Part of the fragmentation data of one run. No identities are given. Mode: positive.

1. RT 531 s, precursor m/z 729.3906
267.0891|0.035
527.3237|0.031
613.2267|0.085
614.2509|0.177
626.1663|0.048
641.3948|0.022
651.6879|0.026
666.1893|0.022
669.2197|0.169
670.2347|1.000
671.3283|0.241
699.3436|0.053
711.5312|0.102
712.4824|0.027

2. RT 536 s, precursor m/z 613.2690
181.0263|0.088
189.0314|0.055
227.0471|0.055
239.0475|0.024
245.0942|0.091
257.0578|0.024
283.1099|0.128
297.1255|0.031
313.1203|1.000
327.1361|0.031
369.1829|0.327
501.1444|0.091
557.2074|0.835
613.2699|0.399

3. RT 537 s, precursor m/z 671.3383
181.0262|0.217
283.1094|0.084
313.1201|0.228
314.1239|0.207
315.1258|0.106
369.1827|0.578
370.1863|0.864
371.1889|0.463
557.2070|0.099
558.2101|0.458
559.2126|0.467
614.2726|0.698
615.2762|1.000
671.3297|0.487

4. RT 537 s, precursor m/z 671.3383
369.1172|0.056
370.1221|0.068
371.1335|0.027
558.1461|0.064
559.1345|0.060
613.2616|0.130
614.2531|1.000
615.1693|0.884

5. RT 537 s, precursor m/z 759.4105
127.0154|0.065
184.0735|0.815
185.0775|0.042
227.0681|0.294
241.0616|0.099
245.0939|0.184
283.2634|0.041
363.1695|0.077
401.2090|1.000
419.2351|0.044
575.3522|0.221
661.4492|0.041
677.4094|0.051
701.3571|0.184

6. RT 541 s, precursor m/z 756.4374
181.0264|0.035
184.0739|0.086
195.0421|0.114
233.1330|0.026
283.1104|0.049
313.1201|0.145
369.1827|0.416
501.1422|0.029
557.2071|0.421
613.2698|1.000
669.3322|0.732

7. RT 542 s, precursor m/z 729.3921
108.9862|0.340
119.8588|0.324
184.0746|1.000
209.8527|0.345
329.3745|0.345
389.2915|0.328
671.3113|0.504
698.4283|0.413
725.0336|0.344

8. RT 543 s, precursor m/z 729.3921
359.2462|0.141
525.3260|0.142
546.2738|0.243
563.2640|0.160
605.3552|0.129
626.1374|0.323
655.4221|0.126
669.2798|0.404
670.4551|0.795
671.3327|1.000
697.2650|0.132
711.4600|0.473
712.5020|0.315
717.4663|0.138

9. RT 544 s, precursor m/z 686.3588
177.0578|0.021
265.1714|0.021
299.2477|0.028
309.1685|0.023
343.2504|0.057
459.2794|0.055
581.5634|0.039
625.4676|0.029
628.4062|0.026
668.8208|0.101
669.4443|1.000

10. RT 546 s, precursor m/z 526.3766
183.9634|0.369
184.9670|0.131
185.9610|0.058
506.4450|0.063
507.2902|0.969
508.2657|1.000

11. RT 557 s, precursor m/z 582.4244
283.1667|0.056
325.2419|0.025
326.2461|0.049
353.1693|0.024
441.7926|0.084
506.2971|0.027
522.3456|0.039
524.3209|1.000
525.3167|0.025
526.1727|0.151
547.5092|0.036
563.8950|0.044
564.6954|0.076
565.3886|0.234

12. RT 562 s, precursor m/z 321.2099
123.0725|0.088
139.0148|0.169
191.1378|0.140
195.1459|0.162
207.1164|0.106
209.0690|0.094
221.1505|0.082
261.2365|0.113
277.1744|0.090
278.9955|0.094
285.2773|0.100
293.2601|0.088
303.2419|1.000
304.1145|0.230

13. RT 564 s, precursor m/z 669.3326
165.0314|0.062
181.0262|0.110
195.0420|0.994
229.0990|0.022
245.0939|0.064
283.1095|0.070
307.1093|0.038
313.1202|0.182
363.1724|0.128
369.1831|0.629
385.2147|0.050
501.1438|0.060
557.2070|0.731
613.2693|1.000

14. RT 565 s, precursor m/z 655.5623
120.0557|0.188
137.0575|0.374
159.9107|0.196
197.0781|0.319
211.0943|0.269
222.1724|0.242
233.1650|0.225
267.0929|0.188
271.1120|0.251
285.1305|0.355
328.8313|0.298
375.1827|1.000
546.9338|0.248
563.1422|0.201

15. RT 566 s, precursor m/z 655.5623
373.0353|0.270
375.2585|0.377
517.3875|0.133
524.3646|0.299
567.1602|0.282
578.8962|0.125
581.3329|0.169
595.2934|0.146
597.3666|0.279
599.2606|0.234
619.3668|0.132
623.2654|0.127
637.5413|0.603
638.3955|1.000

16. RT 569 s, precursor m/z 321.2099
109.1084|0.255
133.0154|0.131
148.9321|0.102
156.1009|0.104
175.1727|0.198
193.0213|0.203
263.1940|0.121
264.9281|0.111
275.1466|0.175
277.1744|0.155
279.0430|0.298
289.2437|0.225
303.2232|1.000
304.1431|0.246

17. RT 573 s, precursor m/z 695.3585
327.3271|0.137
357.2416|0.154
413.2073|0.274
457.2164|0.273
533.4733|0.138
565.5047|0.162
621.3405|0.232
634.7254|0.166
635.4512|0.268
636.4872|0.177
637.5002|0.671
659.5209|0.448
677.5571|1.000
678.4330|0.249

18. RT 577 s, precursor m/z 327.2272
89.1109|0.161
133.0792|0.811
176.9734|0.444
197.1536|0.248
221.1216|0.210
239.1352|0.253
251.0841|0.361
253.1867|0.384
265.1497|0.089
267.1955|0.237
271.7344|0.093
295.2885|0.173
309.2870|1.000
310.2936|0.121

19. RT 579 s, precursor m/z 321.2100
89.0670|0.104
133.1491|0.111
150.8505|0.149
191.0486|0.136
195.0670|0.495
233.1308|0.166
245.1464|0.113
247.2227|0.156
260.8976|0.144
263.2047|0.199
279.1395|0.157
285.1960|0.229
303.2610|1.000
304.1283|0.110

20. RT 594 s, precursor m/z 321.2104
132.9987|0.122
164.0611|0.086
179.0878|0.119
195.1071|0.234
205.1315|0.100
208.8305|0.120
258.0437|0.110
261.0598|0.255
275.1677|0.112
279.2733|0.220
286.3098|0.103
289.2100|0.117
303.2450|1.000
304.1717|0.125

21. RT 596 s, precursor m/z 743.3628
184.1114|0.196
385.9787|0.231
645.3023|0.196
657.3962|0.207
658.2953|1.000
660.9395|0.219
682.3859|0.183
683.4774|0.336
684.4694|0.390
685.4060|0.487
700.5094|0.203
724.6204|0.341
725.6620|0.711
726.4800|0.361

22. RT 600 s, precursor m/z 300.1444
99.0802|0.074
211.2249|0.055
215.0708|0.085
240.1511|0.209
241.1513|0.072
244.0856|0.053
250.0931|0.057
258.1935|0.124
259.0299|0.086
264.2841|0.113
268.1696|0.121
271.1049|0.050
282.2804|0.655
283.2744|1.000

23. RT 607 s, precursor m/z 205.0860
104.0703|0.075
121.1013|0.186
135.1163|0.139
138.8213|0.080
139.1756|0.077
187.1127|0.141
205.0876|1.000

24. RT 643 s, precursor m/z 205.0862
204.0794|0.109
204.1373|0.201
204.1743|0.149
204.9398|0.189
205.0573|0.142
205.0875|0.641
205.1219|1.000
205.1557|0.406
205.1724|0.213
205.1956|0.444

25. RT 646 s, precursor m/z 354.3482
103.0753|0.251
116.0529|0.207
187.1853|0.062
206.9676|0.136
224.7866|0.059
265.2051|0.044
267.0022|0.063
273.9162|0.051
295.1946|1.000
306.7558|0.044
313.2051|0.191
317.1797|0.046

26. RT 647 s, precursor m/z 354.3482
103.0308|0.171
175.1290|0.121
234.2043|0.071
254.1803|0.073
264.1981|0.083
294.1547|0.167
295.2043|1.000
296.1962|0.096
297.0283|0.092
298.2316|0.138
311.2219|0.076
318.3302|0.126
336.2199|0.841
337.2454|0.377

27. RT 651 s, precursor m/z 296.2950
154.9254|0.068
181.1492|0.173
195.9940|0.109
208.1745|0.102
209.2424|0.096
236.0714|0.092
239.1503|0.153
240.2949|0.079
252.1476|0.141
254.0233|0.153
260.9755|0.085
264.1403|0.077
278.1819|1.000
279.2328|0.371

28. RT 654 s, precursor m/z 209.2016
135.0239|0.079
138.0124|0.064
139.0900|0.169
149.0281|0.663
150.0633|0.070
151.1602|0.123
152.1363|0.068
152.9699|0.248
165.1152|0.064
167.1349|0.571
177.0571|0.057
181.0623|0.102
182.1304|0.199
191.0174|1.000

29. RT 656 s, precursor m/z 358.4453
195.0570|0.140
205.2638|0.140
268.2313|0.201
270.2988|0.131
271.1682|0.145
274.0055|0.179
282.3318|0.167
298.2976|0.430
299.3233|0.185
300.3485|0.288
323.2084|0.231
329.3208|0.163
340.3506|1.000
341.1785|0.356

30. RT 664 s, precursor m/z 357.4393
136.9966|0.240
197.0712|0.274
201.2228|0.240
209.2124|0.785
211.2157|0.238
264.9914|0.588
269.2098|0.237
283.1653|0.331
292.9826|0.197
310.3320|0.243
315.2519|0.193
325.0053|0.282
339.3691|1.000
347.9322|0.176

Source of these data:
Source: Homo sapiens
Instrument: LTQ Velos ETD
Material: blood plasma
Method: LC-MS/MS lipidomics positive mode
Clinical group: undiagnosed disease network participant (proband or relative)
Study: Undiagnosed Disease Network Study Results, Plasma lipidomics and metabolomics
